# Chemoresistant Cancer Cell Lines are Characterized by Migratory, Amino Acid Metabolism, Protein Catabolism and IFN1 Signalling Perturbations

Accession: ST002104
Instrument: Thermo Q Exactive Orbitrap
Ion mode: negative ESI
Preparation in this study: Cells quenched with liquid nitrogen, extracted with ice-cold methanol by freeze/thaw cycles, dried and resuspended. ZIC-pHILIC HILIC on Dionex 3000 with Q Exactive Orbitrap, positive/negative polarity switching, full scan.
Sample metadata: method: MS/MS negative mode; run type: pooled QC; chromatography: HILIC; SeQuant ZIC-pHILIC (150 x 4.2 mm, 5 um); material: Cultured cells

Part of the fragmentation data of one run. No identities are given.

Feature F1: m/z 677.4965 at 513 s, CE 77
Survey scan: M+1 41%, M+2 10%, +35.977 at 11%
51.0557 : 0.18;
54.0102 : 0.16;
79.9573 : 0.22;
81.0345 : 0.28;
92.0688 : 1.00;
492.5309 : 0.20

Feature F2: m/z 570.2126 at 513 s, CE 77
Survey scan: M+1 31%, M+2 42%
92.0674 : 1.00;
137.0710 : 0.16;
229.1337 : 0.74;
425.1264 : 0.14

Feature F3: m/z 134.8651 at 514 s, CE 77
92.0640 : 0.01;
92.0689 : 0.01;
134.8651 : 1.00

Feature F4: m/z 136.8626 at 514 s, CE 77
96.9354 : 0.01;
136.8625 : 1.00

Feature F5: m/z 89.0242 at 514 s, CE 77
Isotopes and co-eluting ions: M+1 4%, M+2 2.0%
56.9381 : 0.03;
59.0661 : 0.03;
79.8800 : 0.04;
89.0242 : 1.00

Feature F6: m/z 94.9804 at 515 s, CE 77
59.9670 : 0.04;
75.9621 : 0.06;
76.9699 : 1.00;
77.9695 : 0.06;
94.9804 : 0.49

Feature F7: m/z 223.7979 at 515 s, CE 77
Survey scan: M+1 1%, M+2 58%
81.0345 : 0.03;
83.0500 : 0.06;
92.0661 : 0.02;
123.9017 : 1.00;
124.9048 : 0.02;
125.8995 : 0.98;
134.8649 : 0.05;
223.7981 : 0.07

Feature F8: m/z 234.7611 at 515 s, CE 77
132.8678 : 0.18;
134.8651 : 1.00;
136.8625 : 0.47

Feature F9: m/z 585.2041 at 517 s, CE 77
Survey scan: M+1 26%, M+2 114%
51.0007 : 0.02;
64.0951 : 0.03;
104.0075 : 0.03;
114.9358 : 0.05;
132.8676 : 1.00;
134.8649 : 0.06;
205.8655 : 0.04

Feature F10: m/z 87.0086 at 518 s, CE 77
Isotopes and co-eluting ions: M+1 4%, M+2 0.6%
63.2579 : 0.07;
69.1234 : 0.07;
73.4449 : 0.07;
75.8484 : 0.08;
85.1425 : 0.07;
87.0085 : 1.00

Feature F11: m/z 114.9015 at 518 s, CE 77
81.1162 : 0.01;
92.0690 : 0.01;
96.9272 : 0.02;
97.9312 : 0.01;
114.9015 : 1.00

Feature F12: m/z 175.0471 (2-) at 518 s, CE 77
55.6511 : 0.12;
67.5107 : 0.12;
68.9954 : 0.13;
78.4729 : 0.13;
82.0170 : 1.00;
92.0662 : 0.21;
103.9565 : 0.48;
117.0344 : 0.73;
137.0715 : 0.51;
201.5880 : 0.14

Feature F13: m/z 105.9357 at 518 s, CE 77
59.9963 : 0.06;
76.9399 : 0.01;
87.0088 : 0.02;
103.9200 : 0.01;
105.9357 : 1.00

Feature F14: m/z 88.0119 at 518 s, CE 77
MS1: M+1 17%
52.9044 : 0.73;
53.8894 : 0.82;
61.4662 : 0.83;
62.6612 : 0.86;
62.6645 : 0.80;
75.7891 : 1.00

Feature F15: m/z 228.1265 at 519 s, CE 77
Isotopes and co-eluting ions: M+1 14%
82.0171 : 1.00;
83.0205 : 0.03;
92.0645 : 0.02;
92.0696 : 0.03;
117.0344 : 0.33;
118.0378 : 0.03;
125.8994 : 0.17;
127.8969 : 0.19;
137.0716 : 0.22;
138.0744 : 0.03

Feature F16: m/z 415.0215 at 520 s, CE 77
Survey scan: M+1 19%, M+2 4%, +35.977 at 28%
92.0635 : 0.20;
92.0689 : 0.38;
96.9000 : 0.34;
96.9176 : 0.38;
98.9160 : 1.00;
114.9361 : 0.20;
123.9107 : 0.21;
188.9623 : 0.42;
209.0000 : 0.53;
229.1338 : 0.32

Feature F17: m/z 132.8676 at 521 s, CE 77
50.9583 : 0.01;
132.8676 : 1.00

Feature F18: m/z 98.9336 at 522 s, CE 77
60.9929 : 0.08;
80.9230 : 0.08;
91.9388 : 0.01;
98.9336 : 1.00

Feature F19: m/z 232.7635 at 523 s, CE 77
132.8676 : 0.71;
134.8651 : 1.00;
232.7633 : 0.02

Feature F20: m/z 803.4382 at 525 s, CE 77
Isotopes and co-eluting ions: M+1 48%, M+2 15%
83.0251 : 0.21;
92.0640 : 0.53;
92.0702 : 0.75;
116.1020 : 0.20;
223.1269 : 0.21;
229.1342 : 1.00;
494.1114 : 0.25;
549.8553 : 0.22;
630.5992 : 0.19;
641.1108 : 0.21

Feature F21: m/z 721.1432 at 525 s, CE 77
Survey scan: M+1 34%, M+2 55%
61.9731 : 0.29;
94.9019 : 0.44;
96.9177 : 1.00;
128.8892 : 0.75;
129.0271 : 0.33;
186.9638 : 0.41;
195.1946 : 0.33;
207.0020 : 0.66;
325.0435 : 0.52;
592.5056 : 0.33

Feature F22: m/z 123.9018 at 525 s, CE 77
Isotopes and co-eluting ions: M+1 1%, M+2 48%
92.0651 : 0.01;
104.8822 : 0.01;
123.9018 : 1.00

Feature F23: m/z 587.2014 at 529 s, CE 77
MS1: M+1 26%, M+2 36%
92.0675 : 0.10;
132.8676 : 0.19;
134.8651 : 1.00

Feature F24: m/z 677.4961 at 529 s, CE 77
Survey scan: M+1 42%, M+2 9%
66.9112 : 0.72;
81.0346 : 1.00;
83.0499 : 0.72;
155.8950 : 0.67;
161.2054 : 0.63;
177.8949 : 0.62;
301.2511 : 0.63;
302.3559 : 0.70;
659.4879 : 0.89

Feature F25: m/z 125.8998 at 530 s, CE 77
97.8799 : 0.01;
125.8995 : 1.00

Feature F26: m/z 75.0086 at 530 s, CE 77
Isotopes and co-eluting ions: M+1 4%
51.4638 : 0.11;
55.3125 : 0.13;
64.6252 : 0.11;
75.0085 : 1.00

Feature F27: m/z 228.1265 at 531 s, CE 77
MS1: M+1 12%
57.9754 : 0.10;
82.0171 : 1.00;
92.0662 : 0.05;
117.0345 : 0.28;
118.0377 : 0.03;
125.8994 : 0.38;
127.8971 : 0.46;
137.0718 : 0.20;
146.9080 : 0.03;
148.9064 : 0.03

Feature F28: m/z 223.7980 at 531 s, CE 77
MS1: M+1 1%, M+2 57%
81.0344 : 0.03;
83.0502 : 0.05;
123.9018 : 1.00;
125.8995 : 0.99;
134.8649 : 0.03;
223.7981 : 0.07

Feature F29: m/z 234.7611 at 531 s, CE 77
132.8677 : 0.19;
134.8652 : 1.00;
136.8626 : 0.47

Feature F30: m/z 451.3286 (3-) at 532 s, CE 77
99.9258 : 0.15;
114.9361 : 0.20;
130.8784 : 0.11;
132.8762 : 0.93;
134.8727 : 0.15;
207.1497 : 0.12;
224.1757 : 0.23;
225.1599 : 0.30;
433.3180 : 0.27;
451.3285 : 1.00

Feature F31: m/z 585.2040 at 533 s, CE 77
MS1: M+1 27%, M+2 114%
132.8676 : 1.00;
134.8651 : 0.04;
480.5235 : 0.02;
524.4263 : 0.02

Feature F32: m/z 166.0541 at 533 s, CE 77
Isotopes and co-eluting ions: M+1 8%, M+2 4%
79.9572 : 1.00;
80.9649 : 0.02;
166.0540 : 0.24

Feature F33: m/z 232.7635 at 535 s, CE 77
132.8676 : 0.70;
134.8651 : 1.00;
232.7626 : 0.02

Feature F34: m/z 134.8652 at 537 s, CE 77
102.0086 : 0.01;
111.1233 : 0.01;
134.8651 : 1.00

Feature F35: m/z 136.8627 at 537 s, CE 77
57.9754 : 0.08;
96.9353 : 0.02;
136.8625 : 1.00

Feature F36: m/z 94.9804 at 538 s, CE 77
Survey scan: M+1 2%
59.9671 : 0.04;
75.9621 : 0.06;
76.9699 : 1.00;
77.9694 : 0.05;
94.9804 : 0.46

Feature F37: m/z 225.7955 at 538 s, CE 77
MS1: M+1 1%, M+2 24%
57.9754 : 0.09;
81.0345 : 0.04;
83.0501 : 0.07;
123.9018 : 0.25;
125.8995 : 1.00;
126.9031 : 0.02;
127.8970 : 0.26;
146.9078 : 0.05;
225.7957 : 0.05

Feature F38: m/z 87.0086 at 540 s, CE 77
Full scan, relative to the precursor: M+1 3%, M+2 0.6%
54.2746 : 0.09;
62.9690 : 0.08;
65.8938 : 0.09;
67.2172 : 0.08;
87.0085 : 1.00

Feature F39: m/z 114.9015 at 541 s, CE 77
96.9273 : 0.02;
114.9015 : 1.00

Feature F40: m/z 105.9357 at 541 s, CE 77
59.9962 : 0.05;
63.9623 : 0.02;
67.9250 : 0.01;
69.0646 : 0.01;
101.8523 : 0.01;
105.9357 : 1.00

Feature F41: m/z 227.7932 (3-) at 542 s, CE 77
57.9754 : 0.89;
82.0171 : 0.58;
117.0343 : 0.20;
125.8995 : 0.87;
127.8970 : 1.00;
136.8624 : 0.06;
137.0719 : 0.17;
146.9081 : 0.50;
148.9060 : 0.26;
227.7932 : 0.19

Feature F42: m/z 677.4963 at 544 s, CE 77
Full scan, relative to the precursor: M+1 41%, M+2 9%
59.9402 : 0.20;
69.0389 : 0.20;
80.0214 : 0.21;
81.0343 : 0.52;
92.0653 : 1.00;
604.1689 : 0.26

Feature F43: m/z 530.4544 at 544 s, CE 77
92.0676 : 0.38;
132.8676 : 0.90;
134.8649 : 1.00;
136.8624 : 0.36;
246.7681 : 0.07;
440.8770 : 0.09

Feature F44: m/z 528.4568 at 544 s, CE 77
53.0630 : 0.05;
92.0650 : 0.19;
132.8675 : 1.00;
134.8651 : 0.72

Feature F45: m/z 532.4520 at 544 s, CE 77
101.1081 : 0.09;
118.9585 : 0.08;
132.8677 : 0.43;
134.8653 : 1.00;
136.8621 : 0.37;
148.0842 : 0.09;
267.7343 : 0.10;
474.4101 : 0.09

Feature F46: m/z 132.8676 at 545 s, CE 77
132.8676 : 1.00;
132.8885 : 0.01

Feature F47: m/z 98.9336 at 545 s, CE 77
60.9929 : 0.07;
80.9231 : 0.07;
91.9390 : 0.01;
96.0237 : 0.01;
96.9182 : 0.01;
98.9336 : 1.00

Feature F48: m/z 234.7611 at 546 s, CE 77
132.8676 : 0.18;
134.8651 : 1.00;
136.8625 : 0.45

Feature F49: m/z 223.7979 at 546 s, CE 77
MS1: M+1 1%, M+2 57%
81.0343 : 0.04;
83.0500 : 0.06;
123.9018 : 1.00;
124.9050 : 0.02;
125.8995 : 0.94;
134.8652 : 0.03;
223.7980 : 0.07

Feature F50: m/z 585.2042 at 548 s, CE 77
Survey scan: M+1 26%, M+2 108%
58.0461 : 0.04;
71.0167 : 0.05;
114.9360 : 0.06;
132.8676 : 1.00;
134.8648 : 0.09;
164.8902 : 0.04;
212.9503 : 0.05;
443.7339 : 0.05;
540.3522 : 0.05;
542.0488 : 0.05

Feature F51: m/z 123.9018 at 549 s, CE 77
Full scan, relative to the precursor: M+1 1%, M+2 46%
61.9881 : 0.01;
74.9123 : 0.01;
76.1081 : 0.01;
92.0699 : 0.01;
123.9018 : 1.00

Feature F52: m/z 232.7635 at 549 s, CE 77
92.0646 : 0.03;
92.0706 : 0.02;
132.8676 : 0.75;
134.8651 : 1.00;
232.7624 : 0.02

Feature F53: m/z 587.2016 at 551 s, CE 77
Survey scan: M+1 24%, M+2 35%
53.9317 : 0.03;
132.8679 : 0.22;
133.1513 : 0.03;
134.8651 : 1.00;
186.0315 : 0.03

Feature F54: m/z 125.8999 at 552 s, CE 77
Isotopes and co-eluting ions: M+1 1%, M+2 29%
124.9054 : 0.01;
125.8995 : 1.00

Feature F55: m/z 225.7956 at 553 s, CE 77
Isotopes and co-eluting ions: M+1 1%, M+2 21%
57.9755 : 0.03;
81.0344 : 0.04;
83.0501 : 0.07;
123.9017 : 0.23;
125.8995 : 1.00;
126.9032 : 0.02;
127.8971 : 0.24;
225.7945 : 0.05

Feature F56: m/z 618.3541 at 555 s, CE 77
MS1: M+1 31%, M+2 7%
79.9572 : 1.00;
80.9650 : 0.05;
106.9803 : 0.07;
124.0069 : 0.04;
166.0175 : 0.40;
247.9687 : 0.02;
261.3286 : 0.02;
279.9188 : 0.02;
400.4734 : 0.02;
534.6608 : 0.02

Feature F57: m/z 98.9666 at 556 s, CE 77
60.9929 : 1.00;
80.9232 : 0.84;
86.9386 : 0.10;
91.9390 : 0.12;
92.0656 : 0.15

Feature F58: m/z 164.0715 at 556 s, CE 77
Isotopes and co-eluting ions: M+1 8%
79.9572 : 1.00;
80.9650 : 0.04;
106.9805 : 0.03

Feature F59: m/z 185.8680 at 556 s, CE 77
83.0501 : 0.02;
105.9357 : 1.00;
125.0963 : 0.03;
139.9021 : 0.02;
185.8678 : 0.02

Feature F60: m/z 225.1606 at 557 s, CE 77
81.0345 : 0.03;
83.0501 : 0.08;
123.9018 : 0.55;
125.8995 : 1.00;
127.8971 : 0.17;
134.8652 : 0.03;
225.1600 : 0.03

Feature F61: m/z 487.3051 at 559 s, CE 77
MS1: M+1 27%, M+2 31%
76.0363 : 0.25;
82.9671 : 0.22;
92.0664 : 0.21;
114.9360 : 1.00;
134.8660 : 0.22;
203.8689 : 0.31;
237.0876 : 0.27;
262.9710 : 0.26;
268.7396 : 0.24

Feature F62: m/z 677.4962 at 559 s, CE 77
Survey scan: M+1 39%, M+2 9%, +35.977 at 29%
81.0345 : 0.86;
83.0501 : 1.00;
101.8787 : 0.37;
223.9675 : 0.35;
346.7154 : 0.34;
451.3318 : 0.50

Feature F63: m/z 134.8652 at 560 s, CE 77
92.0665 : 0.01;
94.8741 : 0.01;
134.8651 : 1.00

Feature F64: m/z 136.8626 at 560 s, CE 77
57.9755 : 0.01;
92.0679 : 0.01;
96.9354 : 0.01;
136.8625 : 1.00

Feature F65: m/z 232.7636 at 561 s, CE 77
132.8676 : 0.71;
134.8651 : 1.00;
232.7637 : 0.02

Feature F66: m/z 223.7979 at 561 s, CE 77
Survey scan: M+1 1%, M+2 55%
81.0343 : 0.02;
83.0500 : 0.07;
123.9018 : 1.00;
124.9051 : 0.02;
125.8995 : 0.95;
134.8652 : 0.03;
223.7978 : 0.07

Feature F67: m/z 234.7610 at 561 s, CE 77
132.8676 : 0.18;
134.8652 : 1.00;
136.8625 : 0.49

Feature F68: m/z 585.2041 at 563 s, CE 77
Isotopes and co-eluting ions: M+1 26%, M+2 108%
92.0673 : 0.20;
119.0907 : 0.03;
132.8676 : 1.00;
134.8646 : 0.07;
206.2369 : 0.03

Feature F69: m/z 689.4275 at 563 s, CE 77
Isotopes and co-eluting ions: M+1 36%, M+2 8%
79.9571 : 1.00;
106.9808 : 0.02;
204.0727 : 0.02;
237.0910 : 0.46;
238.0938 : 0.05;
325.8372 : 0.02

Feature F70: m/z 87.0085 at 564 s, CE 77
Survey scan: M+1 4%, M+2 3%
52.0449 : 0.06;
59.0871 : 0.06;
87.0085 : 1.00

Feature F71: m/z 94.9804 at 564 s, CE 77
59.9670 : 0.03;
75.9620 : 0.06;
76.9699 : 1.00;
77.9695 : 0.05;
94.9804 : 0.47

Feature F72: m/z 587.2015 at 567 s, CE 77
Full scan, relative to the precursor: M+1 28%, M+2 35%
132.8678 : 0.18;
134.8651 : 1.00;
379.0613 : 0.02;
483.2420 : 0.03;
553.1828 : 0.03

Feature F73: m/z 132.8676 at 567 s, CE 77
92.0673 : 0.01;
111.0276 : 0.01;
132.8676 : 1.00

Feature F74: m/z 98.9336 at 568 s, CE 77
54.9246 : 0.01;
60.9929 : 0.07;
80.9230 : 0.06;
91.9393 : 0.01;
92.0667 : 0.02;
96.9619 : 0.01;
98.9336 : 1.00

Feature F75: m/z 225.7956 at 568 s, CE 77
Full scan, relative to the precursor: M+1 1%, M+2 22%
81.0345 : 0.03;
83.0501 : 0.06;
92.0660 : 0.03;
123.9018 : 0.23;
125.8995 : 1.00;
126.9033 : 0.02;
127.8970 : 0.23;
225.7946 : 0.06

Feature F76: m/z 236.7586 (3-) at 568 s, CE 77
79.9572 : 1.00;
80.9650 : 0.02;
106.9804 : 0.02;
134.8651 : 0.46;
136.8625 : 0.88;
138.8598 : 0.15;
236.7580 : 0.05

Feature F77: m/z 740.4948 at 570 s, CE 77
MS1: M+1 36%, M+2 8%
61.9881 : 1.00;
81.0345 : 0.04;
83.0503 : 0.06;
92.0641 : 0.03;
92.0704 : 0.03;
225.1618 : 0.03;
677.4943 : 0.03

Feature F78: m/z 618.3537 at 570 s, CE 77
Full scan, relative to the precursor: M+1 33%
57.9091 : 0.06;
79.9572 : 1.00;
92.0638 : 0.21;
92.0702 : 0.35;
113.8566 : 0.06;
139.0785 : 0.06;
166.0179 : 0.41;
451.0538 : 0.07

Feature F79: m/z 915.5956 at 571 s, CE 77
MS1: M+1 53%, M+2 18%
79.9572 : 1.00;
80.9651 : 0.03;
106.9805 : 0.05;
237.0909 : 0.96;
238.0936 : 0.08

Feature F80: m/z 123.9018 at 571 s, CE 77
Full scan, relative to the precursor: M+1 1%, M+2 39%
55.9041 : 0.01;
80.8769 : 0.01;
89.0939 : 0.01;
92.0690 : 0.01;
123.9018 : 1.00

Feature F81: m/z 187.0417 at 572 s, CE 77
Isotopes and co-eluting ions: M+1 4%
71.0137 : 0.06;
84.0091 : 0.03;
99.9255 : 0.03;
105.9357 : 0.47;
107.9339 : 0.22;
114.0242 : 0.17;
115.0206 : 1.00;
116.0237 : 0.03;
187.0415 : 0.55

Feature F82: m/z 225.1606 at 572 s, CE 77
81.0345 : 0.03;
83.0501 : 0.04;
123.9018 : 0.54;
125.8995 : 1.00;
127.8971 : 0.15;
128.0350 : 0.02;
134.8652 : 0.03;
225.1605 : 0.02

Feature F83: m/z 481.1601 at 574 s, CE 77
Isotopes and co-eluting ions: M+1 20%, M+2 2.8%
79.9572 : 1.00;
80.9649 : 0.02;
106.9805 : 0.02;
237.0910 : 0.55;
238.0939 : 0.07

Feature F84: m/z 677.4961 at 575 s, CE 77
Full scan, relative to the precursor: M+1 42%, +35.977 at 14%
79.9570 : 0.89;
81.0344 : 1.00;
220.2578 : 0.75;
283.9792 : 0.72

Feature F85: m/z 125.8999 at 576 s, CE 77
89.0243 : 0.01;
125.8995 : 1.00

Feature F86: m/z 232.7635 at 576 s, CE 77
92.0643 : 0.02;
92.0697 : 0.03;
132.8676 : 0.80;
134.8651 : 1.00

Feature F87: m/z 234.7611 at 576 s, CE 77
132.8675 : 0.19;
134.8651 : 1.00;
136.8625 : 0.47;
234.7607 : 0.02

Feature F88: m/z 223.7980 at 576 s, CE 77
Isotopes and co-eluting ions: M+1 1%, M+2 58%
83.0500 : 0.05;
123.9018 : 1.00;
125.8995 : 0.96;
134.8651 : 0.03;
223.7983 : 0.06

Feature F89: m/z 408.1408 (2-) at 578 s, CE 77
72.0090 : 0.29;
82.0297 : 0.15;
110.0245 : 0.62;
114.9362 : 0.29;
116.9341 : 0.47;
147.0451 : 0.64;
152.0350 : 0.15;
164.0716 : 1.00;
200.0560 : 0.21;
243.0620 : 0.17

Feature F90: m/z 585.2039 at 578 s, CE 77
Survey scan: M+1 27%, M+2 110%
72.0917 : 0.02;
79.9571 : 0.04;
92.0631 : 0.04;
92.0694 : 0.12;
132.8676 : 1.00;
134.8651 : 0.07;
173.9036 : 0.02;
346.8747 : 0.03;
415.1240 : 0.02;
545.4655 : 0.02

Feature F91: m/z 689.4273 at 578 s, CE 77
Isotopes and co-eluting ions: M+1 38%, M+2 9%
79.9572 : 1.00;
80.9650 : 0.03;
237.0910 : 0.52;
238.0943 : 0.04

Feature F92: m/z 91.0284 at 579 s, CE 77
72.0170 : 0.15;
76.9061 : 0.07;
88.0119 : 0.09;
91.0284 : 1.00

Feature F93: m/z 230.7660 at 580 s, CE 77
132.8676 : 1.00

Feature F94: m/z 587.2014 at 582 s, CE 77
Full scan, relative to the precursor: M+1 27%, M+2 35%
79.9573 : 0.02;
132.8674 : 0.19;
134.8651 : 1.00;
235.2352 : 0.02;
278.2165 : 0.02;
411.1968 : 0.02

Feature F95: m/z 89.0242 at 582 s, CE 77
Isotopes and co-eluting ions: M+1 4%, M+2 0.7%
51.5208 : 0.01;
70.4890 : 0.02;
71.0135 : 0.03;
77.3610 : 0.02;
87.0083 : 0.02;
89.0242 : 1.00

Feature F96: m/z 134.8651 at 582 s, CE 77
134.8651 : 1.00

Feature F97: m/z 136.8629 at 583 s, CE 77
136.8625 : 1.00

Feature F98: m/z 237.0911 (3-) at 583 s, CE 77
79.9572 : 1.00;
80.9650 : 0.03;
106.9809 : 0.02;
134.8649 : 0.06;
136.8625 : 0.12;
138.8600 : 0.03;
237.0909 : 0.53

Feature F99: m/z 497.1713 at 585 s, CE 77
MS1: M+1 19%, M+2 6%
79.9572 : 1.00;
80.9650 : 0.02;
92.0635 : 0.04;
92.0694 : 0.08;
114.9361 : 0.05;
116.9343 : 0.05;
218.0591 : 0.02;
237.0908 : 0.53;
238.0935 : 0.06;
441.9215 : 0.02

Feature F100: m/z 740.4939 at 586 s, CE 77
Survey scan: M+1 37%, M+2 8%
61.9881 : 1.00;
81.0345 : 0.04;
83.0501 : 0.03;
92.0645 : 0.05;
92.0710 : 0.03;
225.1600 : 0.02;
451.3293 : 0.03;
677.4916 : 0.02
